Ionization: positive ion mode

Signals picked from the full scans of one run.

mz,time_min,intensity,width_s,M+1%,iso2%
594.557,16.88,8.1e1,14,-,-
957.484,16.96,1.8e2,5,61,-
266.164,16.99,2.1e2,4,-,-
360.311,16.99,1.6e2,4,26,-
697.609,16.99,1.5e2,4,62,-
675.624,17.00,3.1e3,3,47,13
338.860,17.00,1.5e3,3,-,-
340.361,17.00,1.1e3,2,-,-
340.015,17.00,7.8e2,3,-,-
321.299,17.00,7.1e2,4,27,-
338.759,17.00,6.3e2,3,-,-
339.871,17.00,5.2e2,4,-,-
340.765,17.00,5.0e2,3,-,-
406.304,17.00,4.0e2,4,27,-
339.639,17.00,3.4e2,3,-,-
341.285,17.00,2.6e2,2,-,-
340.151,17.00,2.3e2,4,-,-
340.909,17.00,2.1e2,2,-,-
228.191,17.00,2.1e2,5,-,-
339.499,17.00,1.7e2,5,-,-
340.519,17.00,1.4e2,4,-,-
303.292,17.00,9.0e1,4,-,-
374.285,17.00,8.7e1,4,-,-
250.169,17.01,4.3e2,5,-,-
251.176,17.01,8.2e1,4,-,-
312.313,17.01,3.7e2,3,-,-
954.535,17.01,2.6e2,7,68,-
959.491,17.02,1.4e3,7,57,20
933.446,17.05,2.0e2,9,51,-
853.394,17.05,1.0e2,10,51,-
1027.470,17.05,1.0e2,8,60,-
893.419,17.06,1.4e2,9,-,-
853.383,17.06,9.0e1,10,58,-
441.274,17.08,2.8e2,15,-,-
419.294,17.08,1.6e2,13,-,-
604.536,17.09,8.6e1,8,-,-
685.385,17.11,3.8e2,6,47,-
442.277,17.11,8.7e1,13,-,-
750.466,17.12,3.4e2,6,-,-
764.481,17.12,2.6e2,6,51,16
763.466,17.12,1.7e2,5,-,-
708.461,17.12,1.7e2,5,50,-
663.410,17.12,1.3e2,6,51,-
694.458,17.12,8.2e1,5,-,-
664.615,17.12,8.1e1,12,-,-
566.524,17.14,9.4e1,10,-,-
632.568,17.15,7.9e1,13,-,-
578.524,17.16,8.7e1,16,-,-
592.541,17.17,9.8e1,22,-,-
608.563,17.18,1.2e2,13,-,-
594.549,17.18,1.0e2,36,-,-
580.539,17.19,1.1e2,17,-,-
604.535,17.20,9.6e1,19,63,-
421.305,17.20,8.2e1,9,-,-
596.569,17.21,8.7e1,15,-,-
582.554,17.21,8.1e1,9,-,-
620.567,17.23,1.1e2,48,-,-
634.583,17.23,1.0e2,11,-,-
660.592,17.23,8.1e1,17,-,-
662.606,17.23,9.3e1,7,-,-
590.520,17.23,8.4e1,33,-,-
226.947,17.24,1.0e2,22,-,-
622.584,17.24,1.0e2,8,-,-
650.598,17.24,9.1e1,8,-,-
618.554,17.25,1.0e2,16,-,-
265.956,17.25,8.1e1,5,-,-
636.586,17.27,8.8e1,9,-,-
421.310,17.28,8.6e1,8,36,-
610.565,17.29,8.7e1,5,-,-
578.527,17.30,9.7e1,10,-,-
621.391,17.31,4.1e2,17,44,-
606.550,17.32,1.0e2,38,59,-
821.470,17.34,1.6e2,4,-,-
632.568,17.34,8.2e1,8,-,-
610.588,17.34,8.5e1,7,-,-
634.581,17.36,9.5e1,15,-,-
578.516,17.36,8.8e1,7,-,-
618.555,17.36,8.6e1,4,-,-
610.580,17.38,9.3e1,14,-,-
646.576,17.39,8.3e1,28,-,-
596.571,17.40,8.0e1,8,-,-
821.480,17.42,3.2e2,10,51,17
813.424,17.42,9.4e1,4,-,-
792.499,17.43,5.4e2,3,-,-
692.350,17.43,1.0e2,3,-,-
833.413,17.43,8.8e1,3,42,-
793.366,17.43,8.3e1,3,-,-
797.457,17.44,4.6e3,3,45,15
771.405,17.44,5.2e2,3,44,14
731.380,17.44,3.0e2,3,57,13
865.435,17.44,2.9e2,4,50,20
753.345,17.44,1.9e2,4,-,-
1021.558,17.44,1.5e2,5,56,-
692.363,17.44,1.1e2,4,-,-
904.434,17.44,9.1e1,3,-,-
624.591,17.44,8.3e1,30,-,-
580.541,17.46,9.2e1,14,-,-
608.570,17.48,1.0e2,22,-,-
622.581,17.49,8.3e1,7,62,-
594.547,17.50,1.0e2,8,-,-
